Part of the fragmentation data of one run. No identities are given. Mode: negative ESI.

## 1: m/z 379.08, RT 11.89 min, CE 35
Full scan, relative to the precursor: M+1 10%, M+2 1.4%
WEAK [up to 4%]: 180.021
MEDIUM [4 to 15%]: 262.772, 340.973, 143.015
STRONG [15 to 50%]: 178.968, 162.027
VERY STRONG [over 50%]: 160.994

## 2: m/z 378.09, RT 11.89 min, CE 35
WEAK [up to 4%]: 179.943
MEDIUM [4 to 15%]: 340.932, 262.737, 142.966, 280.828
STRONG [15 to 50%]: 178.936, 162.032
VERY STRONG [over 50%]: 160.936

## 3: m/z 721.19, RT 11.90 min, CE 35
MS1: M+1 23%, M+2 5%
MEDIUM [4 to 15%]: 464.119, 623.352
STRONG [15 to 50%]: 377.223, 378.288, 463.131
VERY STRONG [over 50%]: 379.179

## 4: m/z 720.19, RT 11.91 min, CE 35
VERY STRONG [over 50%]: 377.192

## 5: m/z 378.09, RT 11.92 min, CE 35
WEAK [up to 4%]: 280.813
MEDIUM [4 to 15%]: 340.947, 162.007, 262.892, 143.035
STRONG [15 to 50%]: 178.899
VERY STRONG [over 50%]: 161.055

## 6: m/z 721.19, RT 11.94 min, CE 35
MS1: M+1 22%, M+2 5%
MEDIUM [4 to 15%]: 383.346, 700.964, 300.150, 395.322
VERY STRONG [over 50%]: 379.321

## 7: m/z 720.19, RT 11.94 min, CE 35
WEAK [up to 4%]: 439.296
MEDIUM [4 to 15%]: 377.977
VERY STRONG [over 50%]: 377.147

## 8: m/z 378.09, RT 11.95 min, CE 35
WEAK [up to 4%]: 280.805, 180.048
MEDIUM [4 to 15%]: 340.984, 161.972, 142.906
STRONG [15 to 50%]: 178.949
VERY STRONG [over 50%]: 160.951

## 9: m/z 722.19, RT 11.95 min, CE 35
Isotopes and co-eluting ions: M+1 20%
STRONG [15 to 50%]: 624.284
VERY STRONG [over 50%]: 379.352, 420.933, 380.131

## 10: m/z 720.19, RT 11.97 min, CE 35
WEAK [up to 4%]: 378.305
MEDIUM [4 to 15%]: 439.197
VERY STRONG [over 50%]: 377.148

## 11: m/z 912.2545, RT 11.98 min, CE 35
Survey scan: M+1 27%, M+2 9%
STRONG [15 to 50%]: 873.433
VERY STRONG [over 50%]: 720.151

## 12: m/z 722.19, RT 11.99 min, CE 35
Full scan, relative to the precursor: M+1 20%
MEDIUM [4 to 15%]: 307.173
STRONG [15 to 50%]: 380.163, 455.362
VERY STRONG [over 50%]: 379.145

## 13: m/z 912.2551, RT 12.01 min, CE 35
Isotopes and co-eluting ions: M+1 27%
VERY STRONG [over 50%]: 780.115, 580.717

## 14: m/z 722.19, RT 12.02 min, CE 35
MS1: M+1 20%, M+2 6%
VERY STRONG [over 50%]: 591.002, 380.317

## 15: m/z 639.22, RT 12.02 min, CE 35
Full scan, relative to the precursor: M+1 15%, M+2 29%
MEDIUM [4 to 15%]: 506.176, 603.007, 540.970
STRONG [15 to 50%]: 507.874, 507.248, 297.267, 294.009
VERY STRONG [over 50%]: 377.240

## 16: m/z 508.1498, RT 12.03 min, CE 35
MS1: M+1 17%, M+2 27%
MEDIUM [4 to 15%]: 472.549
STRONG [15 to 50%]: 166.079, 243.303
VERY STRONG [over 50%]: 377.414, 376.761

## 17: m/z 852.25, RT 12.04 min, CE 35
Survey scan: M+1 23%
VERY STRONG [over 50%]: 814.156

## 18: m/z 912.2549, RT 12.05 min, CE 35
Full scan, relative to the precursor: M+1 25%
VERY STRONG [over 50%]: 674.115

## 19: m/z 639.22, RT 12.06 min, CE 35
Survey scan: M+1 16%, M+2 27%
WEAK [up to 4%]: 197.023, 325.357, 620.834
MEDIUM [4 to 15%]: 380.243, 541.191, 194.985, 621.533, 602.334, 296.051, 242.180, 308.237
STRONG [15 to 50%]: 507.322, 508.093
VERY STRONG [over 50%]: 377.178

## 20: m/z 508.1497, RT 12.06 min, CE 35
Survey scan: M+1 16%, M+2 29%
MEDIUM [4 to 15%]: 346.323, 417.187
STRONG [15 to 50%]: 472.082
VERY STRONG [over 50%]: 377.246

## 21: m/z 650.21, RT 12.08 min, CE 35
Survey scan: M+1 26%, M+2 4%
WEAK [up to 4%]: 421.249, 551.941
VERY STRONG [over 50%]: 308.111

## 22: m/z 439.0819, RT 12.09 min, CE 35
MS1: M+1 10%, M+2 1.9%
MEDIUM [4 to 15%]: 277.000, 403.034, 142.930, 281.297, 341.190, 259.153
STRONG [15 to 50%]: 179.060, 421.302
VERY STRONG [over 50%]: 160.995, 379.192

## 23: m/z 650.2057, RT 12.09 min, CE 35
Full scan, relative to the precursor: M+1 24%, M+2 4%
MEDIUM [4 to 15%]: 519.245
VERY STRONG [over 50%]: 308.137

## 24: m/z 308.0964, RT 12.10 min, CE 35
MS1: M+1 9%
WEAK [up to 4%]: 160.043
MEDIUM [4 to 15%]: 201.932, 100.943
VERY STRONG [over 50%]: 290.166, 169.978, 219.985, 118.967

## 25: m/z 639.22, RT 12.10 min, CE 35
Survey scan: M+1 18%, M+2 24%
WEAK [up to 4%]: 347.097, 295.251, 197.071, 508.498
MEDIUM [4 to 15%]: 541.058, 296.760, 308.193, 603.655, 294.203, 398.947, 503.280, 195.211
STRONG [15 to 50%]: 418.216, 621.299, 548.970
VERY STRONG [over 50%]: 377.097, 507.714

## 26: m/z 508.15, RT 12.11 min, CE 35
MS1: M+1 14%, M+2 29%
WEAK [up to 4%]: 165.042
VERY STRONG [over 50%]: 377.218

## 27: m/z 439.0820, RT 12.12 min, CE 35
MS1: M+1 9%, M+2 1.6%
WEAK [up to 4%]: 143.118
MEDIUM [4 to 15%]: 277.100
STRONG [15 to 50%]: 179.047, 379.129
VERY STRONG [over 50%]: 161.076, 421.229

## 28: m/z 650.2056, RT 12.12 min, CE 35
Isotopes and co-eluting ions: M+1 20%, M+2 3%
VERY STRONG [over 50%]: 308.097

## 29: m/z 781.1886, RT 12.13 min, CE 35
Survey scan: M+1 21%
MEDIUM [4 to 15%]: 564.885
STRONG [15 to 50%]: 625.368
VERY STRONG [over 50%]: 707.141

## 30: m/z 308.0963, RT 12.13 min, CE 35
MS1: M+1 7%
MEDIUM [4 to 15%]: 100.905, 201.974
VERY STRONG [over 50%]: 290.080, 170.033, 118.971, 219.859

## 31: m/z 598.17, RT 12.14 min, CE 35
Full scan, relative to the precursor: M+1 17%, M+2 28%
VERY STRONG [over 50%]: 484.016, 254.999, 469.140

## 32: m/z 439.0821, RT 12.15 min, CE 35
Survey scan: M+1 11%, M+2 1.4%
WEAK [up to 4%]: 401.107, 308.216, 261.966
MEDIUM [4 to 15%]: 276.871, 262.867, 258.886, 323.171, 220.995
STRONG [15 to 50%]: 178.979
VERY STRONG [over 50%]: 161.001, 421.192, 379.194

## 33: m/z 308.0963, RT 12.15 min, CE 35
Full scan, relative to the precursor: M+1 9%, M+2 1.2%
WEAK [up to 4%]: 159.916, 141.926
MEDIUM [4 to 15%]: 100.905, 201.919
STRONG [15 to 50%]: 118.963, 220.108
VERY STRONG [over 50%]: 290.148, 170.003

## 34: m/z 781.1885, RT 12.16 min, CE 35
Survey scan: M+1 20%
WEAK [up to 4%]: 541.574
MEDIUM [4 to 15%]: 343.101, 378.212, 632.912, 625.109
STRONG [15 to 50%]: 421.132
VERY STRONG [over 50%]: 707.331

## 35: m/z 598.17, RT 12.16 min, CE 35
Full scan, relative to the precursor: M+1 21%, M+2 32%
VERY STRONG [over 50%]: 418.091

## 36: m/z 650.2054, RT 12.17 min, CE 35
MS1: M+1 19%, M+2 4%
STRONG [15 to 50%]: 612.598, 309.208, 497.299, 365.250, 596.367
VERY STRONG [over 50%]: 308.282, 597.294, 590.887

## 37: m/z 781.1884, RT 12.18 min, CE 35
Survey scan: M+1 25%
MEDIUM [4 to 15%]: 325.137, 264.925, 633.875
STRONG [15 to 50%]: 505.285, 438.956
VERY STRONG [over 50%]: 632.808, 625.261, 706.858

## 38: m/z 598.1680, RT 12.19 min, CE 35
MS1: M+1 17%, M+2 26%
VERY STRONG [over 50%]: 479.874, 256.045

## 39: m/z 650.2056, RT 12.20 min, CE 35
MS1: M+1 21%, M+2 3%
MEDIUM [4 to 15%]: 471.149, 309.215
STRONG [15 to 50%]: 537.459, 613.105
VERY STRONG [over 50%]: 308.115, 614.842

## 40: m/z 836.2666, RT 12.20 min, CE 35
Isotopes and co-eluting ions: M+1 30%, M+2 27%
STRONG [15 to 50%]: 553.167, 332.037, 503.308, 377.090
VERY STRONG [over 50%]: 776.077, 718.849

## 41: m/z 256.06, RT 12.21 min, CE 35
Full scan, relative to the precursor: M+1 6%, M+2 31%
MEDIUM [4 to 15%]: 201.860, 141.974, 159.923, 100.987
VERY STRONG [over 50%]: 220.075, 118.892

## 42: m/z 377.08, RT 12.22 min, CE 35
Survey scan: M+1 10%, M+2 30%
MEDIUM [4 to 15%]: 143.026, 263.021, 280.847, 341.067
STRONG [15 to 50%]: 179.000
VERY STRONG [over 50%]: 161.011

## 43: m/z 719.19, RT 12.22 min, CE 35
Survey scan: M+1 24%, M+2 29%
WEAK [up to 4%]: 375.899
VERY STRONG [over 50%]: 377.125

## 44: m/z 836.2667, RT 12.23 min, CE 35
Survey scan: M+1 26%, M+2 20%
STRONG [15 to 50%]: 381.868, 573.305, 718.491
VERY STRONG [over 50%]: 257.717, 503.255, 492.177

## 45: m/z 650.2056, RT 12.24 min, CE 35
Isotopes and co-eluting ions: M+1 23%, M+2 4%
MEDIUM [4 to 15%]: 633.065, 265.762, 290.792, 520.337
STRONG [15 to 50%]: 309.251, 453.106, 408.224, 591.279, 613.016, 223.092
VERY STRONG [over 50%]: 615.078, 519.192, 308.124

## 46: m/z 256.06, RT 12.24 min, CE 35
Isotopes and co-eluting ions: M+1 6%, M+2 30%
MEDIUM [4 to 15%]: 201.918, 159.996, 100.921
VERY STRONG [over 50%]: 220.022, 118.932

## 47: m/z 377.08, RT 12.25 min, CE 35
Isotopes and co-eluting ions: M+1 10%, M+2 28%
WEAK [up to 4%]: 263.209
MEDIUM [4 to 15%]: 340.968, 143.070
STRONG [15 to 50%]: 178.999
VERY STRONG [over 50%]: 161.057

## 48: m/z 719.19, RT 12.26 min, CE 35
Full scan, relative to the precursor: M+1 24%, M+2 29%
MEDIUM [4 to 15%]: 426.399
STRONG [15 to 50%]: 335.902
VERY STRONG [over 50%]: 377.210

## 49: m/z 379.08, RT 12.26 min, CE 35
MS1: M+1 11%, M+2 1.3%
WEAK [up to 4%]: 163.117
MEDIUM [4 to 15%]: 262.850, 179.978, 340.993, 142.957, 280.948
STRONG [15 to 50%]: 178.964, 161.946
VERY STRONG [over 50%]: 160.925

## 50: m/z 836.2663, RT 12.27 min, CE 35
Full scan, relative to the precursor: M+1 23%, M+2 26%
MEDIUM [4 to 15%]: 716.996
STRONG [15 to 50%]: 698.501, 664.941, 682.315, 308.358
VERY STRONG [over 50%]: 290.319, 332.161, 719.057

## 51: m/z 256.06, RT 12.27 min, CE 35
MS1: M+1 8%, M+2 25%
WEAK [up to 4%]: 88.934
MEDIUM [4 to 15%]: 100.970, 160.000, 212.079, 141.939, 202.071
VERY STRONG [over 50%]: 118.990, 220.028

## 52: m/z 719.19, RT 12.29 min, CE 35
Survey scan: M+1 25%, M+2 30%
VERY STRONG [over 50%]: 462.406, 377.145, 355.083

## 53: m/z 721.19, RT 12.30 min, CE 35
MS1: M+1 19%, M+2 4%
MEDIUM [4 to 15%]: 378.175, 588.906, 421.974, 436.218, 647.036
STRONG [15 to 50%]: 622.022, 661.270
VERY STRONG [over 50%]: 377.092, 379.171, 685.320

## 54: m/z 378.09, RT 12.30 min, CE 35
WEAK [up to 4%]: 263.799, 143.986, 263.110
MEDIUM [4 to 15%]: 340.985, 341.945, 142.988
STRONG [15 to 50%]: 161.984, 178.940, 179.995
VERY STRONG [over 50%]: 160.944

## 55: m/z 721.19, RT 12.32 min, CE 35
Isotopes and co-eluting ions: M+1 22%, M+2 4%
MEDIUM [4 to 15%]: 685.475, 683.549, 600.742, 463.245
STRONG [15 to 50%]: 340.220
VERY STRONG [over 50%]: 379.113, 647.322, 378.305

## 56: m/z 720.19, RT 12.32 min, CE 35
MEDIUM [4 to 15%]: 702.821
STRONG [15 to 50%]: 622.472, 378.338, 681.925
VERY STRONG [over 50%]: 377.276

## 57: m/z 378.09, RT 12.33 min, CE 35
WEAK [up to 4%]: 280.800
MEDIUM [4 to 15%]: 179.944, 341.024, 142.952
STRONG [15 to 50%]: 178.943, 162.048
VERY STRONG [over 50%]: 160.935

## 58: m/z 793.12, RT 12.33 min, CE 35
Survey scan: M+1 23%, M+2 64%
WEAK [up to 4%]: 774.391, 692.652
MEDIUM [4 to 15%]: 695.476, 449.169, 351.109, 484.409, 715.641, 537.479, 791.135, 756.629
VERY STRONG [over 50%]: 450.994

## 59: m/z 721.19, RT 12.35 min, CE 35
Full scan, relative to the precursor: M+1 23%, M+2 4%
MEDIUM [4 to 15%]: 590.196, 594.488
STRONG [15 to 50%]: 647.621, 232.791, 649.027, 536.945, 378.143
VERY STRONG [over 50%]: 379.087, 377.230

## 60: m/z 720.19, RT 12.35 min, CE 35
MEDIUM [4 to 15%]: 703.026, 544.059, 681.700, 464.047, 439.454, 635.150, 463.183, 621.803
STRONG [15 to 50%]: 683.369, 540.330
VERY STRONG [over 50%]: 377.096, 378.146

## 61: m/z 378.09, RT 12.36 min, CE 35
WEAK [up to 4%]: 262.753
MEDIUM [4 to 15%]: 162.016, 341.048, 280.908, 142.921, 180.040
STRONG [15 to 50%]: 178.934
VERY STRONG [over 50%]: 160.950

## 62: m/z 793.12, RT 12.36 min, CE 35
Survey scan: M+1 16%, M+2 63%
WEAK [up to 4%]: 474.203
MEDIUM [4 to 15%]: 757.279, 695.134, 724.331, 625.947, 433.293, 601.188
STRONG [15 to 50%]: 509.494, 450.087, 733.390
VERY STRONG [over 50%]: 451.169

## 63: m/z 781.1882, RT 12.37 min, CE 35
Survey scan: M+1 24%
MEDIUM [4 to 15%]: 627.277, 625.687, 427.178, 565.395, 680.625, 504.615, 708.857
STRONG [15 to 50%]: 763.491, 771.642, 764.532, 632.224, 499.366, 479.141
VERY STRONG [over 50%]: 708.245

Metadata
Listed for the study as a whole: food metagenome, blank sample
Instrument: LTQ-FT (Thermo Fisher Scientific)
This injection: organism: food metagenome; food: Liquid milk
Project: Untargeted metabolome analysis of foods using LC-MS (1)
